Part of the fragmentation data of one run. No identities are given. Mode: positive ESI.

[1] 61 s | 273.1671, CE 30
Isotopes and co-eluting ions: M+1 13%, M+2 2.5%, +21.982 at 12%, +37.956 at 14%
273.1664 / 100.0
91.1215 / 7.4
111.9143 / 7.1
86.0035 / 7.0

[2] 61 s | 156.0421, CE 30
110.0718 / 100.0
156.0419 / 63.3
112.1119 / 11.1
142.0358 / 8.9
138.1269 / 7.8

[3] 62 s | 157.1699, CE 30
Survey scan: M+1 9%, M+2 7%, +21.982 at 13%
157.1698 / 100.0
147.0426 / 7.6
147.8571 / 6.3

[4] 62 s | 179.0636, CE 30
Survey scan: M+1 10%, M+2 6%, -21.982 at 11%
179.0639 / 100.0
112.0299 / 8.2
65.0603 / 6.9
66.8835 / 6.8

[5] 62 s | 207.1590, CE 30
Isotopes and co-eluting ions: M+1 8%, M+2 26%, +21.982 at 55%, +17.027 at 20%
160.1680 / 100.0
143.0370 / 99.2
124.9003 / 89.8
107.0774 / 88.2
165.8103 / 86.1
107.1240 / 83.3
74.0557 / 83.1
59.9538 / 74.7

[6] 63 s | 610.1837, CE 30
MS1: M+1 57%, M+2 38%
91.5528 / 100.0
397.9710 / 22.7
176.7414 / 22.3
205.5366 / 22.3
143.5779 / 22.1
118.9494 / 19.5
69.0002 / 16.2

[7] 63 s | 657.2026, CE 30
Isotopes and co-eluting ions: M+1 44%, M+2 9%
616.1759 / 100.0
557.1683 / 29.2
544.6006 / 6.4
339.0527 / 6.1
119.0023 / 5.7

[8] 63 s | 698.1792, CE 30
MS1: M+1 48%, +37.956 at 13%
521.1465 / 100.0
388.7959 / 79.8
113.9747 / 78.2
158.0366 / 75.1
68.9705 / 73.3

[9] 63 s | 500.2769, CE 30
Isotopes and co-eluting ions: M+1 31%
463.4577 / 100.0
95.0867 / 86.6
69.0452 / 86.4
59.9425 / 77.7
58.0267 / 77.2

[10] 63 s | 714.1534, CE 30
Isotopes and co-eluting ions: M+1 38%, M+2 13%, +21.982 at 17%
91.5549 / 100.0
434.8070 / 28.8
91.5499 / 26.6
108.9421 / 26.1
202.9501 / 24.8
64.4145 / 24.1
101.8328 / 22.5
77.2864 / 21.2
55.2355 / 19.9

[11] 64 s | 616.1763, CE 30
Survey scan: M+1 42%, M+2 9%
616.1772 / 100.0
557.1640 / 65.9
498.1461 / 4.6
61.9071 / 4.3
306.2815 / 3.7
429.6794 / 3.6
98.8734 / 3.5
336.8161 / 3.5
97.0404 / 3.2
148.9704 / 3.1
325.6955 / 3.1

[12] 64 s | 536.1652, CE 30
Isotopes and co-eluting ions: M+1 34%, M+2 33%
299.0614 / 100.0
80.1069 / 43.2
81.7691 / 41.2
88.0169 / 40.9

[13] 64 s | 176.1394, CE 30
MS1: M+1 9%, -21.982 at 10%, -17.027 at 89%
118.0862 / 100.0
129.0898 / 54.0
137.8120 / 53.2
91.5549 / 48.8
53.5979 / 36.2

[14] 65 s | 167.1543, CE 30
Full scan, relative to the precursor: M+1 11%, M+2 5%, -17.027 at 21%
167.1543 / 100.0
149.0231 / 11.0
95.0679 / 5.6
141.1040 / 5.0

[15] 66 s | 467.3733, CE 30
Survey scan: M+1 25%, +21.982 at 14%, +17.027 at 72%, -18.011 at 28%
278.1121 / 100.0
57.0063 / 84.3
204.9591 / 83.2
54.0778 / 78.1
59.0063 / 76.4

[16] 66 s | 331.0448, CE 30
98.9849 / 100.0
102.9799 / 68.6
296.9376 / 65.3
301.7115 / 63.4
201.0658 / 63.0
322.1768 / 62.3
231.2347 / 57.3
76.9826 / 48.5
69.0736 / 46.9

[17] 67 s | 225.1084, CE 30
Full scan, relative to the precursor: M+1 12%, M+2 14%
142.0350 / 100.0
119.0191 / 66.4
160.0459 / 40.7
161.0657 / 31.0
137.0297 / 23.4
179.0762 / 19.5
101.0090 / 10.8
126.0151 / 8.6
89.0376 / 8.0
118.8962 / 7.7

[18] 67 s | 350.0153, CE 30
190.0512 / 100.0
91.5536 / 66.9
83.1679 / 43.1
61.5456 / 41.6
119.3390 / 41.4
136.5315 / 41.0
55.6487 / 39.9
62.3339 / 38.8
70.9945 / 36.4
63.7483 / 36.2
56.3320 / 33.3

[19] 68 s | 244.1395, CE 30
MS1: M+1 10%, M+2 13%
119.0193 / 100.0
161.0661 / 84.2
179.0763 / 69.2
142.0350 / 56.7
137.0296 / 39.9
160.0453 / 29.1
101.0090 / 17.8
169.0856 / 14.0
179.0401 / 12.6
183.0920 / 9.2
123.0447 / 7.6
64.0115 / 6.7

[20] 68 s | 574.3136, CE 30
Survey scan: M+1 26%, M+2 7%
91.5522 / 100.0
389.3043 / 85.3
268.6600 / 55.3
71.4764 / 52.5
116.0751 / 44.6
67.7909 / 42.8
58.1953 / 38.6
60.8221 / 37.8
83.6329 / 37.1
91.1472 / 36.7
57.6625 / 34.3

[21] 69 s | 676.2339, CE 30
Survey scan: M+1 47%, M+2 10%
616.1769 / 100.0
557.1644 / 33.6

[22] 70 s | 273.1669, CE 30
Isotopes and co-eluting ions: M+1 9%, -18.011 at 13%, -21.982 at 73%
273.1667 / 100.0
68.0421 / 8.4
203.0043 / 8.3
244.1790 / 8.0
90.0325 / 7.2

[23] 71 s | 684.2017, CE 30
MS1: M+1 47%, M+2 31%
359.0332 / 100.0
508.3424 / 79.8
223.0065 / 77.1
210.2490 / 68.1
78.0530 / 67.1
71.0123 / 59.0
70.0771 / 53.9

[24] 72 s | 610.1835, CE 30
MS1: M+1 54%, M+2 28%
355.0674 / 100.0
570.8085 / 50.6
548.7476 / 45.6
91.0583 / 41.6
139.1460 / 39.6
112.1042 / 34.5

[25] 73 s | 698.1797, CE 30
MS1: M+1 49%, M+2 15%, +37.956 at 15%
521.1357 / 100.0
387.4144 / 89.6
359.1521 / 87.0
505.5885 / 85.1
542.8531 / 82.1
133.0646 / 77.7
633.4782 / 77.0
50.9676 / 73.8
345.7606 / 71.7
340.7365 / 70.9

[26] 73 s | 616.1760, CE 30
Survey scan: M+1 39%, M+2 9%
616.1774 / 100.0
557.1633 / 60.4
498.1494 / 5.6
503.3029 / 4.7
209.1963 / 4.6
239.8723 / 4.4
106.1028 / 4.4
222.1540 / 4.4
98.0488 / 3.9

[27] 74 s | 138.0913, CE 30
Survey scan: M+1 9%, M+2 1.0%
138.0914 / 100.0
135.0634 / 1.4

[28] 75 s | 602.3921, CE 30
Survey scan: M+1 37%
184.0734 / 100.0
104.1075 / 94.9
544.3419 / 29.5
526.3277 / 20.8
504.9702 / 15.1
591.7558 / 12.4
530.0948 / 12.1
84.0775 / 11.3
580.9030 / 10.9
95.1281 / 10.6

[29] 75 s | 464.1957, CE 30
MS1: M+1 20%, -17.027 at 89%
391.1079 / 100.0
358.1436 / 88.6
396.7466 / 76.8
106.9602 / 66.0
55.9658 / 54.3

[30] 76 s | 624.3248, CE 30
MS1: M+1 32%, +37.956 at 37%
115.0204 / 100.0
431.4094 / 96.8
397.4145 / 96.2
63.8897 / 86.0
145.0416 / 85.9
140.0292 / 85.6
74.9155 / 72.3

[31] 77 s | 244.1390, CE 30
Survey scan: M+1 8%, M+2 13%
119.0193 / 100.0
161.0659 / 73.4
142.0345 / 52.1
179.0766 / 50.7
137.0291 / 41.6
101.0091 / 23.7
160.0455 / 21.4
195.1786 / 8.6
184.0819 / 8.3
188.0067 / 8.2
66.0767 / 6.4
81.9595 / 6.4

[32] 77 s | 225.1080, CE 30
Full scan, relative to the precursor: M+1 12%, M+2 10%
142.0350 / 100.0
119.0192 / 84.2
160.0453 / 55.7
179.0758 / 38.1
137.0294 / 30.2
161.0659 / 27.6
101.0094 / 9.8
124.0243 / 9.7

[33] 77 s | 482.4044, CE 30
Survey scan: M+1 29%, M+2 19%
89.0605 / 100.0
133.0859 / 98.6
184.0736 / 49.9
264.0177 / 46.5
199.0672 / 45.5
112.1414 / 42.5
185.0304 / 41.5

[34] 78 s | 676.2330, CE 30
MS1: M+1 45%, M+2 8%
616.1763 / 100.0
557.1637 / 36.5

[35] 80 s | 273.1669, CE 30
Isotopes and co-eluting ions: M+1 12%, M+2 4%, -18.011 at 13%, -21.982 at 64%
273.1666 / 100.0
178.7608 / 10.0
123.8747 / 9.7
127.2163 / 9.4
77.4331 / 9.2
58.1818 / 9.2
69.4781 / 8.7
63.8393 / 8.6
94.6014 / 8.3
61.8126 / 7.7

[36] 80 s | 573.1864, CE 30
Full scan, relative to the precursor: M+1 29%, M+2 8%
59.0612 / 100.0
398.3568 / 28.1
478.4115 / 26.6
274.8871 / 26.5
323.3105 / 26.0
123.0317 / 22.2
59.0638 / 21.2

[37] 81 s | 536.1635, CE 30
299.0620 / 100.0
247.0193 / 44.0
378.0161 / 38.3
207.1942 / 36.4
397.9021 / 34.6
389.8245 / 34.3
114.1094 / 33.3
328.8120 / 33.1
252.2103 / 32.4
86.9144 / 29.3

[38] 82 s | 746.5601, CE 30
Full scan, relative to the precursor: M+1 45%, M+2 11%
89.0604 / 100.0
383.3907 / 98.7
307.0317 / 89.8
155.0146 / 80.7

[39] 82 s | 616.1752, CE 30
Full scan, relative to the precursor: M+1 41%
616.1761 / 100.0
557.1614 / 65.3
543.1465 / 6.8
212.8572 / 6.4
396.3524 / 6.4
71.9823 / 5.9
89.0144 / 5.4
55.9585 / 4.6

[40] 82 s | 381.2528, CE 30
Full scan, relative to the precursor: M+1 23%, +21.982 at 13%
190.0861 / 100.0
190.1593 / 83.5
308.2001 / 41.9
336.1929 / 16.9
290.0508 / 14.3
116.8357 / 13.8

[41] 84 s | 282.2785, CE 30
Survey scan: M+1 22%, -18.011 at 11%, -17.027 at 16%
282.2773 / 100.0
252.2684 / 22.7
276.7383 / 21.1
66.0571 / 17.8
206.1469 / 17.7
171.8856 / 17.7
62.8876 / 17.0
69.8850 / 15.4

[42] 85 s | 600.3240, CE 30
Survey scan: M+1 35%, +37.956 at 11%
104.1075 / 100.0
459.2462 / 88.8
518.3190 / 39.9
146.9810 / 21.2
437.2075 / 20.3
435.9830 / 16.3
56.0785 / 12.0
67.9325 / 11.5

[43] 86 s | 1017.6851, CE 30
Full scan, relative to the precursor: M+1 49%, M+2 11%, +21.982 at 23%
184.0736 / 100.0
104.1075 / 23.6
496.3397 / 19.0
622.7817 / 13.8
495.5931 / 12.9
182.9361 / 10.9
637.1071 / 10.6
356.3063 / 10.2
136.1785 / 9.3
136.8513 / 9.1

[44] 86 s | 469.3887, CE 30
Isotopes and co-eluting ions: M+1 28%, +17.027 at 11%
415.3568 / 100.0
85.0291 / 66.6
83.0863 / 35.9
286.8438 / 31.8
346.1384 / 30.2
133.1019 / 29.5
258.7595 / 26.3
149.1321 / 25.5

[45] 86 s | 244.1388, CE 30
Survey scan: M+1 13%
119.0192 / 100.0
161.0659 / 96.3
142.0352 / 82.4
179.0768 / 82.4
137.0294 / 48.5
101.0091 / 22.7
160.0453 / 19.5
207.8589 / 13.5
62.0089 / 10.4
50.0095 / 9.6

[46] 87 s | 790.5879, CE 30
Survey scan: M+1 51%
89.0606 / 100.0
746.2163 / 97.8
408.9713 / 69.5
342.8700 / 68.3
518.7837 / 67.9
160.9795 / 66.9
71.0532 / 61.9
87.0075 / 61.0

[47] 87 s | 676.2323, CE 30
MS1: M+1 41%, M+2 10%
616.1764 / 100.0
557.1639 / 32.3

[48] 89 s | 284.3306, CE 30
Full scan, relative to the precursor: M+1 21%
284.3307 / 100.0
69.0005 / 4.7
90.1110 / 4.4
99.8521 / 4.3
95.1100 / 4.3
80.9504 / 4.0

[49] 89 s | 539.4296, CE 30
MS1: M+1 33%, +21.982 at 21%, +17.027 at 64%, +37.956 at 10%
84.1148 / 100.0
97.0125 / 87.8
127.0727 / 87.3
53.9943 / 67.4

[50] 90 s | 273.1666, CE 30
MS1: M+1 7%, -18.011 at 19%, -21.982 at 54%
273.1665 / 100.0
175.9314 / 7.8
64.0078 / 7.4
89.9549 / 6.5

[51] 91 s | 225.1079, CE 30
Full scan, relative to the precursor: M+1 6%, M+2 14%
142.0348 / 100.0
119.0191 / 60.2
161.0659 / 32.5
137.0294 / 28.4
160.0453 / 28.2
179.0762 / 20.9
124.0248 / 11.2
101.0097 / 9.3

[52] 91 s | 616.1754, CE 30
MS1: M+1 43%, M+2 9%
616.1779 / 100.0
557.1619 / 74.5
445.2910 / 8.7
89.0603 / 8.1
467.7102 / 6.9
504.4169 / 6.0
185.2215 / 5.2

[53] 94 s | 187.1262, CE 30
88.0222 / 100.0
187.1264 / 85.3
104.9930 / 28.1
83.0862 / 21.4
67.9660 / 18.2

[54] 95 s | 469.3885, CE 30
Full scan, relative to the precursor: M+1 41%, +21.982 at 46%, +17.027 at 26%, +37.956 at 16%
91.5547 / 100.0
212.5883 / 78.3
262.4134 / 70.8
413.7882 / 67.0
89.4344 / 58.3
61.1397 / 55.0
67.9448 / 52.9
72.3015 / 49.3

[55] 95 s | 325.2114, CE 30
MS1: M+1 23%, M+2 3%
325.2121 / 100.0
193.1943 / 22.7
132.8761 / 22.5
231.8773 / 19.8
215.7993 / 19.3
257.1843 / 19.3

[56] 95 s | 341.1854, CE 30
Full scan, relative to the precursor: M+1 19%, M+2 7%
80.1045 / 100.0
91.9102 / 98.8
77.9081 / 97.8
53.0734 / 89.7
72.0977 / 89.4

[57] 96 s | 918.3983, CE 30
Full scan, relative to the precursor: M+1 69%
656.1675 / 100.0
521.1417 / 53.7
335.2240 / 44.5
594.1773 / 39.6
171.0356 / 34.3
180.9612 / 33.4
141.0642 / 32.1
135.1158 / 31.9
142.9568 / 30.3
89.9127 / 29.7
109.0346 / 29.7

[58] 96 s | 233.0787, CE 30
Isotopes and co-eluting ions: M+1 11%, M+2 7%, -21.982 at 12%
130.0867 / 100.0
144.8314 / 94.1
182.9237 / 80.8
90.0626 / 66.7

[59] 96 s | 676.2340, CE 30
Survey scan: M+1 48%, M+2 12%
616.1774 / 100.0
557.1636 / 29.4

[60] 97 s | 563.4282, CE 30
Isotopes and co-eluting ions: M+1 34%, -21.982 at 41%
339.2524 / 100.0
247.1655 / 19.4
563.4253 / 19.2
392.9281 / 16.6
204.2096 / 12.8
145.9743 / 12.5
99.9402 / 11.4
279.1614 / 11.3
145.9872 / 10.5

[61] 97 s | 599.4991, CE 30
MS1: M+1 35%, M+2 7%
59.0614 / 100.0
422.0926 / 23.3
488.4149 / 21.9
168.9825 / 20.5
59.0748 / 19.4
55.0391 / 15.0

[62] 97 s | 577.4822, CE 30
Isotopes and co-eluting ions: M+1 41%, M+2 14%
511.4136 / 100.0
191.1006 / 98.9
381.3746 / 85.5
111.8748 / 79.5
119.9495 / 74.6
163.0901 / 73.6
208.0120 / 72.5
239.9834 / 70.5
102.8600 / 69.2

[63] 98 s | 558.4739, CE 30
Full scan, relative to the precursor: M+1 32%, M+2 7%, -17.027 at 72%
165.9951 / 100.0
302.3489 / 98.2
462.6565 / 94.5
70.0077 / 80.8
92.8841 / 78.4

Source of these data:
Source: Homo sapiens
Mass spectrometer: Thermo Q Exactive Orbitrap
Method: reversed-phase C18, positive mode
Material: whole blood
Extract: methanol
Clinical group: healthy control
Sample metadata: chromatography: Reversed phase; Phenomenex Kinetex C18 (30 x 2.1mm,1.7um); sample source: Whole blood
Dataset: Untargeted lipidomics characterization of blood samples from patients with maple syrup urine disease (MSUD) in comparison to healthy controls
